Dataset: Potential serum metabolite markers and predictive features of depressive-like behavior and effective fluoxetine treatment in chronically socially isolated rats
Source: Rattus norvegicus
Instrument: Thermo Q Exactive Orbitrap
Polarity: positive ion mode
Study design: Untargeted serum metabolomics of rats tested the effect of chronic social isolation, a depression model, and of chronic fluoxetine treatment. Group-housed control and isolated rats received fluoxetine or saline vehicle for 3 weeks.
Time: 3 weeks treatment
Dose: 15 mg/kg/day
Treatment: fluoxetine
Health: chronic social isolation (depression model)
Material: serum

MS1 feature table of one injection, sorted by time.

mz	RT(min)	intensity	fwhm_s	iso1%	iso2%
105.0422	0.22	3.1e5	46	-	-
64.0159	0.22	2.6e5	46	-	-
83.0568	0.29	1.6e5	25	-	-
88.0392	0.40	6.3e5	43	-	-
370.3672	0.59	1.8e5	14	23	-
390.3359	0.59	9.9e4	14	-	-
83.0401	0.64	3.1e4	18	-	-
144.9820	0.70	1.3e6	17	-	-
84.0572	0.70	4.4e5	18	-	-
83.0538	0.70	5.2e4	25	-	-
83.0804	0.70	4.6e4	21	-	-
85.0670	0.77	5.2e4	46	-	-
896.7687	0.82	3.9e5	20	56	-
706.6114	0.88	1.3e6	10	47	-
687.5688	0.88	7.4e5	17	-	-
468.3882	0.93	1.5e6	17	-	-
319.2259	0.93	1.5e6	13	-	-
117.0696	0.93	1.4e6	13	-	-
119.0853	0.93	1.2e6	17	-	-
335.2207	0.93	1.1e6	10	22	-
315.1947	0.93	9.6e5	10	-	-
585.2686	0.93	8.5e5	10	-	-
333.2052	0.93	8.2e5	10	-	-
115.0540	0.93	8.0e5	13	-	-
165.0907	0.93	7.7e5	13	-	-
105.0697	0.93	7.6e5	17	-	-
152.0703	0.93	6.9e5	17	-	-
175.1477	0.93	6.5e5	20	-	-
128.0618	0.93	6.5e5	13	-	-
235.1686	0.93	6.3e5	13	-	-
351.2156	0.93	6.2e5	10	-	-
133.1009	0.93	6.1e5	13	-	-
233.1530	0.93	6.0e5	10	-	-
121.1009	0.93	5.7e5	17	-	-
149.0958	0.93	5.4e5	17	-	-
149.1322	0.93	4.9e5	23	-	-
135.1166	0.93	4.9e5	17	-	-
141.0696	0.93	4.7e5	13	-	-
337.2364	0.93	4.6e5	10	-	-
123.1166	0.93	4.3e5	20	-	-
205.1219	0.93	3.7e5	20	-	-
132.0805	0.93	3.7e5	17	-	-
109.1010	0.93	3.5e5	17	-	-
151.1115	0.93	3.0e5	13	-	-
207.0567	0.93	3.0e5	17	-	-
219.1375	0.93	2.9e5	10	-	-
151.0751	0.93	2.5e5	17	-	-
166.0415	0.93	2.4e5	13	-	-
125.0150	0.93	2.2e5	17	-	-
219.1739	0.93	2.2e5	13	-	-
137.0959	0.93	2.1e5	17	-	-
171.1376	0.93	1.9e5	17	-	-
167.1063	0.93	1.7e5	23	-	-
282.2784	0.93	1.5e5	27	-	-
200.1643	0.93	1.4e5	20	-	-
183.1013	0.99	5.3e5	13	-	-
431.3146	0.99	4.9e5	13	-	-
123.0802	0.99	3.9e5	17	-	-
171.1489	0.99	3.6e5	17	-	-
177.0907	0.99	3.0e5	13	-	-
169.0857	0.99	2.6e5	20	-	-
194.1173	0.99	2.0e5	20	-	-
207.1377	0.99	1.8e5	24	-	-
84.0572	1.04	1.2e6	23	-	-
83.0629	1.04	1.0e6	17	-	-
114.0912	1.04	1.0e6	20	-	-
132.1017	1.04	8.3e5	20	-	-
61.0398	1.04	8.3e5	13	-	-
288.2526	1.04	8.2e5	10	-	-
874.7830	1.04	7.7e5	17	54	-
627.5334	1.04	6.9e5	17	-	-
226.1433	1.04	4.8e5	10	-	-
872.7675	1.04	4.6e5	27	49	-
168.1016	1.04	4.0e5	20	-	-
130.1589	1.04	3.4e5	20	-	-
898.7825	1.04	3.0e5	27	60	-
125.0959	1.04	3.0e5	13	-	-
139.1115	1.04	2.8e5	20	-	-
170.1172	1.04	2.7e5	10	-	-
83.0638	1.04	2.5e5	24	-	-
67.0417	1.04	2.4e5	20	-	-
848.7667	1.04	2.4e5	20	-	-
284.3305	1.04	2.3e5	20	-	-
599.5026	1.04	2.1e5	20	-	-
102.0660	1.04	1.9e5	17	-	-
180.1016	1.04	1.8e5	10	-	-
83.0530	1.04	1.8e5	20	-	-
83.0679	1.04	1.8e5	24	-	-
101.0708	1.04	1.7e5	31	-	-
224.1277	1.04	1.7e5	20	-	-
72.0807	1.04	1.7e5	20	-	-
144.0805	1.04	1.5e5	27	-	-
166.0860	1.04	1.5e5	20	-	-
83.0654	1.04	1.5e5	20	-	-
196.1328	1.04	1.1e5	10	-	-
614.4831	1.04	9.8e4	24	-	-
214.1434	1.04	8.9e4	10	-	-
210.1485	1.10	1.4e6	14	-	-
208.1328	1.10	3.2e5	14	-	-
461.3978	1.10	2.2e5	10	-	-
